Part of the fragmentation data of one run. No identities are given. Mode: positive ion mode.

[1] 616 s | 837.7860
536.4740 47
537.4786 91
538.4832 73
550.4902 41
551.4940 46
552.4976 40
563.4940 57
564.5007 100
565.5068 99
566.5125 83
577.5119 48
578.5157 58
579.5228 25
580.5317 26

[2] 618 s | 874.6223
265.2530 7
339.2903 6
550.4916 8
551.4937 8
573.4875 5
574.4912 14
575.5018 100
577.5105 5
601.5150 5
603.5325 76
604.5416 23
605.5388 28
857.7573 27
871.9872 5

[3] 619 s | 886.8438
339.2886 8
549.4868 8
561.4871 21
563.5010 22
575.5016 42
587.5015 100
589.5167 79
601.5175 61
603.5337 31
615.5328 51
627.5314 9
629.5479 9
851.7443 8
869.7569 38

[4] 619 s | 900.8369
575.5018 45
576.5063 100
577.5092 100
600.5065 43
601.5122 65
602.5223 19
603.5290 36
604.5367 17
605.5405 18
628.5371 31
629.5415 43
630.5519 17
631.5562 23
883.7667 61

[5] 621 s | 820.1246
521.4659 100
537.4824 16
537.5045 10
547.4635 71
547.4965 16
549.4762 81
549.5004 42
551.4919 27
551.5270 21
563.5151 27
575.4991 41
577.4945 33
577.5257 11
577.5494 22

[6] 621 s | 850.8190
549.4869 46
550.4901 100
551.4925 98
552.5057 6
553.5109 6
575.5032 20
576.5057 61
577.5106 81
578.5204 75
579.5236 82
603.5342 9
604.5375 34
605.5411 45
833.7498 14

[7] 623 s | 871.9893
289.2485 4
547.4611 3
548.4738 4
549.4886 33
571.4766 3
573.4893 54
575.5059 19
599.5027 9
601.5208 23
602.5223 5
603.5332 100
604.5480 3
855.7344 11
855.7737 3

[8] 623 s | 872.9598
265.2519 2
339.2896 4
547.4701 3
549.4868 31
551.5027 2
573.4872 63
575.5027 19
577.5156 5
599.5016 8
601.5190 17
603.5341 100
627.5298 4
837.7262 2
855.7376 11

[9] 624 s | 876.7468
340.2925 9
550.4895 15
551.4929 14
575.5004 57
576.5036 100
577.5064 97
578.5187 43
579.5221 42
602.5203 30
603.5275 56
604.5348 80
605.5379 83
631.5555 9
859.7643 34

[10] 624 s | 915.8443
59.0633 71
591.5250 18
605.5396 21
606.5419 15
610.8719 27
611.8779 100
612.8828 85
613.8903 30
615.5255 16
616.5296 16
632.6317 16
633.6357 34
897.8806 29
898.7860 24

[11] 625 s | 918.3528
611.9034 1
612.8844 13
613.8903 95
614.8954 14
918.3500 100

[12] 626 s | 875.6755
313.2743 7
339.2901 11
549.4884 13
550.4919 22
575.5023 80
576.5056 100
577.5174 60
578.5206 80
601.5189 35
602.5222 59
603.5338 56
604.5367 84
630.5540 10
858.7634 33

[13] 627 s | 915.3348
590.5202 6
591.5277 8
604.5415 6
605.5399 6
610.8691 31
611.8740 35
612.8835 18
613.8889 7
615.5274 10
616.5316 5
632.6337 19
633.6373 7
896.8801 6
915.3316 100

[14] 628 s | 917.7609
59.0631 1
611.8824 1
612.8825 7
613.8855 13
614.8917 1
617.5381 1
618.5395 1
634.6364 1
635.5026 1
635.6360 1
899.8864 1
900.7955 1
900.8613 1
917.7691 100

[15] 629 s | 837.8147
536.4779 6
537.4878 37
538.4916 69
549.4866 18
550.4894 35
551.5034 16
552.5070 30
563.5040 52
564.5067 100
565.5170 17
566.5230 36
577.5193 27
578.5237 58
592.5369 15

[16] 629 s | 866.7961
564.5038 5
565.5105 13
566.5130 14
567.5192 10
577.5122 4
578.5184 4
579.5275 7
580.5283 6
591.5296 5
592.5344 5
593.5369 5
606.5395 4
607.5526 4
866.7980 100

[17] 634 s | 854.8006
551.5069 5
552.4998 4
553.5092 10
554.5057 8
554.5255 4
555.5234 6
577.5186 8
578.5200 8
579.5237 15
580.5297 16
581.5317 13
581.5598 2
837.7350 2
854.7953 100

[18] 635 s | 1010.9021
88.1124 6
102.1301 13
126.1015 1
577.5223 2
603.5297 8
604.5153 2
604.5436 4
631.5560 2
686.4431 1
876.8035 4
908.7426 1
909.7892 2
950.6957 2
1010.9002 100

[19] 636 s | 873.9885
549.4736 7
550.4792 8
573.4872 13
574.4833 29
575.5029 59
576.4988 15
577.5134 19
591.5331 89
601.5247 16
602.5283 19
603.5303 100
604.5409 43
631.5529 6
856.7519 7

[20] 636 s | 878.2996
265.2532 2
552.5062 3
575.5018 2
576.5054 6
577.5189 48
578.5222 100
579.5251 41
603.5348 20
604.5382 50
605.5429 24
606.5532 7
607.5559 3
860.7773 2
861.7797 3

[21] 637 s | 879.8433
552.5046 3
553.5082 3
576.5056 3
577.5140 18
578.5217 59
579.5251 100
580.5287 76
603.5320 4
604.5354 25
605.5409 49
606.5441 44
607.5581 6
608.5603 6
862.7845 6

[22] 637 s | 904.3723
265.2534 3
577.5186 7
578.5230 13
579.5264 5
603.5339 63
604.5375 100
605.5406 41
606.5516 3
629.5515 4
630.5546 10
631.5601 6
632.5697 3
886.7946 6
887.7975 7

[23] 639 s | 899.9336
339.2878 15
575.4986 34
576.5069 62
577.5200 100
600.5005 31
601.5168 96
602.5253 13
603.5334 66
627.5400 42
628.5367 24
629.5535 32
630.5520 12
882.7688 31
883.7834 11

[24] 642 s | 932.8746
579.5267 17
580.5251 23
604.5346 24
605.5386 48
606.5424 55
607.5471 39
630.5479 30
631.5568 73
632.5598 100
633.5618 70
657.5726 11
658.5754 18
659.5781 14
915.8154 58

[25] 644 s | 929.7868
289.2521 14
577.5176 17
578.5207 27
603.5327 47
604.5358 69
605.5475 71
606.5508 97
627.5328 22
628.5366 42
629.5482 69
630.5507 100
656.5678 31
894.7979 16
912.8077 65

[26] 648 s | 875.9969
339.2885 3
551.5067 4
575.5017 60
576.5074 100
577.5148 71
578.5227 14
593.5421 3
601.5237 3
602.5228 12
603.5315 51
604.5325 69
605.5385 3
606.5590 4
858.7674 10

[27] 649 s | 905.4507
265.2533 4
577.5183 27
578.5219 26
579.5333 3
580.5383 4
603.5333 65
604.5374 51
605.5477 100
606.5518 67
631.5657 22
632.5689 25
634.5862 4
888.8085 10
902.9380 3

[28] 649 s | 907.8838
577.5139 4
578.5220 12
579.5261 19
580.5292 15
603.5351 7
604.5390 33
605.5432 69
606.5498 94
607.5568 100
608.5596 82
632.5703 8
633.5718 17
634.5757 16
890.8160 9

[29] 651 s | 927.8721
271.2411 5
289.2495 6
339.2921 10
340.2924 7
602.5165 5
603.5337 50
604.5344 100
605.5527 7
627.5374 28
628.5334 55
629.5451 15
630.5464 9
656.5624 7
910.7942 28

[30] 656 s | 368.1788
88.1126 100
89.1161 50
90.1214 9
116.1405 4
122.1109 1
147.1318 3
155.0764 2
159.1158 6
161.1250 3
183.1080 3
199.9721 5
243.2074 2
333.2737 4
351.2420 9

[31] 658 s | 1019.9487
161.1326 1
369.3499 41
631.5659 1
651.6062 2
655.5648 1
659.5956 1
683.5962 2
731.6699 2
737.6934 4
937.8159 9
961.8035 1
965.8506 1
982.8902 2
1019.9454 100

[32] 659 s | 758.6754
184.0732 48
189.1630 3
287.2746 3
301.2899 18
313.2904 5
359.2940 3
369.3540 21
381.3448 9
383.3674 100
494.3194 3
617.5354 3
741.6210 5
741.6523 11
758.6761 56

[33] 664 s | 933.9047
577.5181 17
578.5212 25
603.5339 35
604.5373 55
605.5498 30
606.5521 49
631.5650 27
632.5684 50
633.5803 68
634.5827 100
659.5955 16
660.5992 37
662.6146 28
916.8409 14

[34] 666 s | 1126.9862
545.4554 4
547.4667 2
571.4691 2
573.4888 6
575.4997 7
577.5219 11
601.5170 3
603.5352 19
809.7043 2
827.7103 17
853.7271 11
855.7530 4
1066.8369 3
1126.9913 100

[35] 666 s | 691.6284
299.2634 2
301.1400 17
301.2865 7
313.2941 5
367.3396 4
369.3498 3
370.3467 3
383.3508 2
383.3687 9
409.3597 2
413.2672 79
550.4918 3
689.3903 2
691.6354 100

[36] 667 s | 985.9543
601.5185 22
602.5224 34
604.5377 30
629.5496 28
630.5533 46
658.5842 32
659.5975 35
660.5996 61
684.5998 20
685.6121 57
686.6147 100
687.6290 27
688.6310 58
968.8719 69

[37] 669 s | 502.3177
85.1047 1
88.1132 40
89.0590 6
102.1357 3
121.0659 2
177.1056 2
209.1126 10
253.1335 6
291.2414 2
359.2043 15
359.2254 17
467.3900 6
485.3457 69
502.3205 100

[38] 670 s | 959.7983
576.5045 10
603.5335 30
604.5377 47
631.5643 21
632.5688 38
634.5839 8
658.5839 9
659.5966 56
660.5993 100
662.6146 10
686.6151 10
688.6309 19
690.6448 17
942.8541 19

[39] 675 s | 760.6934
175.1534 4
184.0724 100
287.2754 3
301.2893 5
369.3506 73
383.3664 24
743.6659 5
760.6943 45

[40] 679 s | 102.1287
53.0060 1
57.0720 2
58.0680 10
59.8986 1
60.0472 54
60.0835 32
61.0674 1
72.0825 2
74.0984 7
84.0816 1
102.1279 100

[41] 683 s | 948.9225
537.4861 10
549.4861 19
563.5024 59
565.5186 13
577.5182 38
591.5310 19
647.5944 17
649.6109 100
661.6119 39
663.6274 16
675.6273 77
677.6426 25
689.6418 48
703.6583 15

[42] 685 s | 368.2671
88.1128 100
89.0738 2
89.1163 46
90.1196 10
102.1253 2
105.0714 1
110.1005 1
159.1136 1
173.1331 1
199.9665 3
216.1783 1
323.3139 8
351.2346 4
368.2658 51

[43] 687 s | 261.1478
71.9563 24
88.1124 7
98.9756 95
98.9806 14
99.9770 53
99.9835 21
142.0349 13
201.0582 100
201.0812 10
220.0623 10
226.1877 53
244.1425 22

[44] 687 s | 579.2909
301.1405 100
579.2949 19

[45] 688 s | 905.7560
577.5206 14
578.5209 21
591.5378 2
592.5477 3
603.5346 19
604.5383 50
605.5472 67
606.5502 100
631.5683 7
632.5695 16
888.7753 2
888.8069 5
902.8795 2
905.7465 13

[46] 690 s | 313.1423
65.0419 4
91.0546 79
102.1263 3
127.0978 3
149.0223 100
205.0849 28
211.2016 4
226.1464 6
263.2363 4
269.0379 4
295.2146 3
296.1958 9
296.2304 9
313.1380 42

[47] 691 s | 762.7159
161.1308 2
184.0728 12
185.0744 3
243.2121 3
257.2290 3
259.2400 2
287.2743 4
301.2859 6
313.2971 3
369.3510 100
381.3463 3
383.3643 49
745.6906 11
762.7087 69

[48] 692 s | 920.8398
201.1615 1
367.3332 2
369.3487 6
593.5477 1
595.5460 2
620.6038 1
621.5588 100
623.5712 13
647.5716 2
649.5895 33
675.6096 2
903.8278 2
920.8429 87

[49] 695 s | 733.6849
175.1503 1
184.0730 10
287.2722 1
301.2886 2
313.2900 2
347.3242 1
367.3388 11
369.3500 12
445.4060 4
567.4985 1
579.5182 2
593.5250 2
607.5392 2
733.6829 100

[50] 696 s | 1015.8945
602.5220 6
603.5334 41
604.5370 54
629.5492 13
630.5531 21
688.6313 8
689.6420 17
690.6465 34
715.6576 57
716.6613 100
718.6774 10
742.6750 6
744.6932 7
998.9158 21

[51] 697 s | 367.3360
88.1134 100
89.1167 37
203.1798 1
215.1796 1
229.1941 1
280.0919 1
322.3149 2
367.3383 24

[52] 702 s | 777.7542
135.1170 2
147.1160 2
161.1326 3
175.1470 2
203.1792 1
215.1779 1
243.2115 2
259.2425 2
287.2744 2
367.3368 1
368.3387 1
369.3522 100
370.3552 99
760.7037 9

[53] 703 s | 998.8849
365.3202 2
369.3517 5
621.5615 1
623.5771 5
647.5777 1
649.5871 5
671.5713 2
673.5925 13
675.6056 2
699.6075 14
699.6702 1
980.9150 1
981.8733 1
998.8837 100

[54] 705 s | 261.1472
74.1004 13
98.9746 68
99.9785 10
139.9959 6
140.0069 34
141.0139 6
142.0308 68
158.9949 34
177.0812 26
201.0677 31
202.0713 7
242.9724 100

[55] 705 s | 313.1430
91.0563 67
97.1119 2
121.0276 6
149.0224 100
170.1191 4
205.0850 34
212.1360 4
239.0728 5
254.1541 4
269.0308 4
269.0382 3
296.2207 5
296.2596 4
313.1469 56

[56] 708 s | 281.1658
121.0272 4
122.0314 3
123.0341 3
149.0230 59
150.0266 85
151.0283 100
205.0838 4
206.0890 8
207.0919 20
239.1542 1
281.1652 26

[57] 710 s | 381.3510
60.0838 3
102.1285 100
103.1321 41
149.1308 3
161.1351 3
177.1651 2
189.1648 3
203.1777 2
229.1970 3
269.2261 2
271.2430 3
299.2747 14
311.2717 5
381.3515 69

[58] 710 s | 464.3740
73.0479 2
73.8805 2
74.0979 62
88.1090 3
88.1142 2
101.1076 2
102.1299 5
343.0141 7
381.2514 9
429.0915 2
431.0687 4
447.1041 23
447.3947 2
464.3680 100

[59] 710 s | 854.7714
149.1300 2
161.1305 2
175.1497 2
203.1754 2
215.1750 2
369.3480 100
469.3997 2
571.4797 2
794.6464 1
796.5851 2
837.7184 3
837.7519 4
852.0242 1

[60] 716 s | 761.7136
184.0731 27
185.0765 4
259.2400 1
301.2892 1
367.3355 6
369.3513 13
473.4370 4
607.5409 1
621.5563 1
759.1602 1
761.7158 100

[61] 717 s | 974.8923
365.3209 3
367.3362 2
369.3521 7
589.5210 1
605.5433 1
621.5657 1
623.5759 10
647.5779 6
649.5928 21
651.6029 4
675.6034 41
701.6230 11
957.8679 2
974.8920 100

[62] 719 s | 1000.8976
365.3220 1
369.3523 2
603.5246 1
621.5558 2
623.5753 9
647.5746 1
649.5955 13
651.6089 1
673.5870 7
675.6099 3
677.6201 4
701.6216 51
983.8895 1
1000.9014 100

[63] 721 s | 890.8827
563.5085 5
577.5224 6
589.5156 6
590.5194 6
591.5319 100
591.6033 21
603.5317 44
605.5483 8
617.5503 3
617.6201 39
619.5606 2
619.6406 3
808.5792 2
873.7917 4

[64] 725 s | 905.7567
577.5178 8
578.5212 14
603.5338 20
604.5373 48
605.5433 70
606.5489 100
623.5011 5
631.5641 6
632.5687 13
888.8032 6
902.8907 4

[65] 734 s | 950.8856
367.3333 2
369.3530 3
487.4556 1
541.4940 1
595.5486 1
603.5297 1
623.5730 18
627.5425 1
649.5903 45
651.6061 50
677.6257 4
933.8001 1
933.8618 1
950.8874 100

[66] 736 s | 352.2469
74.0980 100
86.0960 1
149.0226 2
269.1613 2
279.0911 3
310.1800 1
335.2215 1
352.2491 52

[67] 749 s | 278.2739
57.0732 1
98.9753 12
104.9913 1
121.0276 3
149.0229 100
158.0114 33
159.0133 1
205.0858 25
218.0326 2
218.0704 5
243.1174 2

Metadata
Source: Homo sapiens
Study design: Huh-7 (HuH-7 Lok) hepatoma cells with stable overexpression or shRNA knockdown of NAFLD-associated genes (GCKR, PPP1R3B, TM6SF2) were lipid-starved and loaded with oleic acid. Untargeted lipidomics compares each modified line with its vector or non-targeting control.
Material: cultured hepatoma cells
Genotype: empty vector control
Time: 24 h
Method: positive mode QTOF lipidomics
Strain: HuH-7 Lok
Treatment: oleic acid 200 uM
Medium: delipidated serum DMEM
Study: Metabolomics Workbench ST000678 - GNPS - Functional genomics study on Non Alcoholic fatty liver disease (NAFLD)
